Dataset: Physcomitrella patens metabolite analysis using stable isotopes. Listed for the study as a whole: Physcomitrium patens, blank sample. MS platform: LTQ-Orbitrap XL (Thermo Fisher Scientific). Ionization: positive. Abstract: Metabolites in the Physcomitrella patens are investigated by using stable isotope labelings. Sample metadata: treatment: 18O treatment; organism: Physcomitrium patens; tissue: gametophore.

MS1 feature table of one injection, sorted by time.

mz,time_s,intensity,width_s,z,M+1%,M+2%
281.627,424,1.6e5,6,-,-,-
224.014,424,1.6e5,6,-,-,-
295.102,424,1.5e5,8,-,-,-
249.108,424,1.5e5,8,-,-,-
518.172,424,1.5e5,6,-,-,-
276.119,424,1.5e5,8,-,-,-
141.018,424,1.3e5,6,-,-,-
207.005,424,1.3e5,6,-,-,-
205.118,424,1.3e5,8,-,-,-
189.123,424,1.3e5,6,-,-,-
192.159,424,1.2e5,6,-,-,-
299.134,424,1.2e5,8,-,-,-
140.082,424,1.2e5,8,-,-,-
342.122,424,1.2e5,6,-,-,-
149.100,424,1.1e5,6,-,-,-
284.098,424,1.1e5,8,-,-,-
297.192,424,1.0e5,6,-,-,-
384.150,424,9.8e4,10,-,-,-
461.096,424,9.8e4,6,-,-,-
174.076,424,9.4e4,12,-,-,-
142.092,424,9.0e4,8,-,-,-
501.145,424,9.0e4,6,-,-,-
372.132,424,8.9e4,8,-,-,-
224.059,424,8.4e4,8,-,-,-
332.562,424,7.7e4,6,-,-,-
476.161,424,7.4e4,12,-,-,-
244.093,424,7.1e4,6,-,-,-
313.113,424,7.1e4,10,-,-,-
263.124,424,6.7e4,6,-,-,-
310.150,424,6.7e4,8,-,-,-
203.103,424,6.7e4,10,-,-,-
182.081,424,6.6e4,6,-,-,-
248.064,424,6.6e4,6,-,-,-
386.148,424,6.4e4,6,-,-,-
377.048,424,6.2e4,6,-,-,-
243.061,424,6.2e4,6,-,-,-
151.060,424,5.9e4,8,-,-,-
167.093,424,5.3e4,6,-,-,-
133.050,424,5.1e4,8,-,-,-
360.127,424,5.0e4,10,-,-,-
222.061,424,5.0e4,8,-,-,-
254.069,424,4.9e4,8,-,-,-
367.117,424,4.6e4,6,-,-,-
278.123,424,4.5e4,8,-,-,-
130.050,424,4.3e4,18,-,-,-
219.134,424,4.0e4,6,-,-,-
495.122,424,3.8e4,6,-,-,-
218.102,424,3.6e4,6,-,-,-
320.145,424,3.1e4,6,-,-,-
188.633,424,2.6e4,12,-,-,-
197.979,424,2.6e4,10,-,-,-
188.626,424,2.6e4,8,-,-,-
188.637,424,2.6e4,12,-,-,-
224.065,424,2.6e4,12,-,-,-
188.618,424,2.5e4,8,-,-,-
444.118,424,2.4e4,10,-,-,-
188.629,424,2.4e4,12,-,-,-
578.072,424,2.1e4,14,-,-,-
188.644,424,2.0e4,10,-,-,-
188.611,424,2.0e4,16,-,-,-
188.641,424,2.0e4,20,-,-,-
325.043,424,2.0e4,8,-,-,-
458.036,426,1.6e5,8,-,-,-
346.125,426,1.5e5,8,-,-,-
307.083,426,9.3e4,10,-,-,-
429.082,426,4.7e4,8,-,-,-
148.060,426,4.4e4,10,-,-,-
446.151,426,3.9e4,14,-,-,-
615.164,426,3.6e4,8,-,-,-
421.991,426,3.5e4,8,-,-,-
205.082,426,3.5e4,8,-,-,-
354.140,426,3.1e4,8,-,-,-
422.999,426,3.0e4,8,-,-,-
279.575,426,3.0e4,8,-,-,-
290.135,426,2.8e4,8,-,-,-
617.168,426,2.7e4,8,-,-,-
233.113,426,2.6e4,10,-,-,-
527.033,426,2.2e4,8,-,-,-
152.055,428,8.4e4,10,-,-,-
140.011,428,3.2e4,16,-,-,-
323.966,430,8.6e4,13,-,-,-
277.972,430,6.4e4,13,-,-,-
531.065,430,5.2e4,24,1,18,24
154.002,430,4.6e4,22,-,-,-
319.966,430,4.4e4,15,-,-,-
419.939,430,4.4e4,13,-,-,-
456.171,430,4.1e4,10,-,-,-
320.974,430,3.7e4,27,-,-,-
530.057,430,3.7e4,13,-,-,-
135.029,430,3.5e4,10,-,-,-
291.020,430,3.4e4,24,-,-,-
455.984,430,2.4e4,13,-,-,-
456.992,430,2.3e4,13,-,-,-
221.013,430,2.2e4,10,-,-,-
427.030,430,2.2e4,13,-,-,-
363.996,430,2.0e4,13,-,-,-
277.936,432,1.3e5,24,1,9,-
460.203,432,6.7e4,11,1,22,28
275.980,432,5.1e4,27,-,-,-
318.962,432,4.8e4,20,-,-,-
279.940,432,4.6e4,22,-,-,-
171.149,434,1.3e5,175,-,-,-
233.946,434,1.1e5,24,-,-,-
204.992,434,5.1e4,88,-,-,-
163.133,434,4.5e4,533,-,-,-
203.139,434,4.5e4,17,-,-,-
237.019,434,4.2e4,25,-,-,-
234.954,434,3.9e4,82,-,-,-
327.952,434,3.5e4,22,-,-,-
230.978,434,2.6e4,15,-,-,-
211.019,434,2.4e4,32,-,-,-
342.176,434,2.4e4,27,-,-,-
306.997,434,2.4e4,44,-,-,-
172.977,436,9.6e4,32,-,-,-
274.972,436,4.0e4,26,-,-,-
136.004,438,2.3e4,80,-,-,-
216.967,441,5.1e4,42,-,-,-
308.091,443,1.3e5,23,1,12,-
279.159,443,2.7e4,477,-,-,-
310.095,445,1.6e5,25,1,13,13
316.149,445,2.3e4,30,-,-,-
314.145,448,7.3e4,34,-,-,-
227.979,448,2.6e4,47,-,-,-
273.076,448,2.0e4,28,-,-,-
437.346,448,2.0e4,470,-,-,-
172.956,453,3.0e4,160,-,-,-
202.180,453,2.8e4,57,-,-,-
279.970,455,4.6e4,69,-,-,-
241.050,455,4.2e4,34,-,-,-
251.016,455,3.9e4,67,-,-,-
256.129,457,3.4e4,39,1,12,11
286.925,490,3.7e4,82,-,-,-
118.086,505,8.6e4,30,-,-,-
238.074,507,1.4e5,28,1,9,8
171.149,517,1.1e5,15,-,-,-
276.970,517,9.8e4,414,-,-,-
278.974,517,3.0e4,395,-,-,-
204.985,523,2.7e4,394,-,-,-
230.946,525,2.6e4,145,-,-,-
171.149,541,1.2e5,31,-,-,-
227.035,582,5.8e4,347,-,-,-
191.954,584,4.5e4,271,-,-,-
171.149,587,1.2e5,31,-,-,-
154.119,589,6.5e4,77,-,-,-
262.172,589,5.0e4,82,1,8,-
159.969,589,2.0e4,265,-,-,-
283.263,594,2.2e4,472,-,-,-
209.964,597,4.9e4,213,-,-,-
118.943,602,3.5e4,156,-,-,-
153.127,602,3.1e4,288,1,13,-
224.014,605,3.9e4,10,-,-,-
284.098,605,2.4e4,12,-,-,-
179.070,605,2.1e4,267,-,-,-
384.150,607,1.2e5,10,-,-,-
344.134,607,1.2e5,7,-,-,-
386.067,607,1.2e5,10,-,-,-
150.058,607,8.7e4,7,-,-,-
312.100,607,6.7e4,7,-,-,-
518.172,607,6.1e4,7,-,-,-
330.140,607,5.9e4,7,-,-,-
341.096,607,5.4e4,10,-,-,-
348.070,607,5.0e4,7,-,-,-
224.095,607,4.0e4,12,-,-,-
263.087,607,4.0e4,7,-,-,-
476.161,607,3.5e4,9,-,-,-
152.071,609,7.4e4,7,-,-,-
256.066,609,5.2e4,12,-,-,-
270.118,609,5.0e4,12,-,-,-
354.140,609,3.9e4,7,-,-,-
298.150,609,2.8e4,7,-,-,-
250.038,609,2.4e4,7,-,-,-
209.024,632,2.3e4,349,-,-,-
346.125,637,3.6e4,18,1,16,9
422.024,640,2.6e4,18,-,-,-
171.149,642,1.1e5,74,-,-,-
210.061,645,3.4e4,59,1,9,8
154.119,650,6.2e4,131,-,-,-
314.145,658,1.1e5,15,1,12,28
130.050,678,5.8e4,15,-,-,-
202.180,689,4.3e4,15,1,13,-
328.160,689,3.2e4,13,-,-,-
170.081,689,3.0e4,18,-,-,-
292.133,694,3.4e4,15,1,11,-
446.151,699,2.1e4,13,-,-,-
274.176,704,3.0e4,13,-,-,-
307.083,715,8.1e4,21,2,21,-
615.164,717,4.4e4,21,1,19,79
309.589,717,3.0e4,21,1,23,-
358.134,717,2.7e4,10,-,-,-
105.055,727,2.9e4,38,-,-,-
229.155,733,3.9e4,68,1,13,-
276.101,735,3.6e4,10,-,-,-
266.096,735,2.4e4,10,-,-,-
171.149,738,1.1e5,85,-,-,-
170.081,738,6.5e4,10,-,-,-
168.052,738,2.4e4,10,-,-,-
221.092,743,1.6e5,12,1,11,-
223.096,743,1.2e5,12,1,11,-
190.071,743,2.7e4,27,-,-,-
342.176,743,2.3e4,23,-,-,-
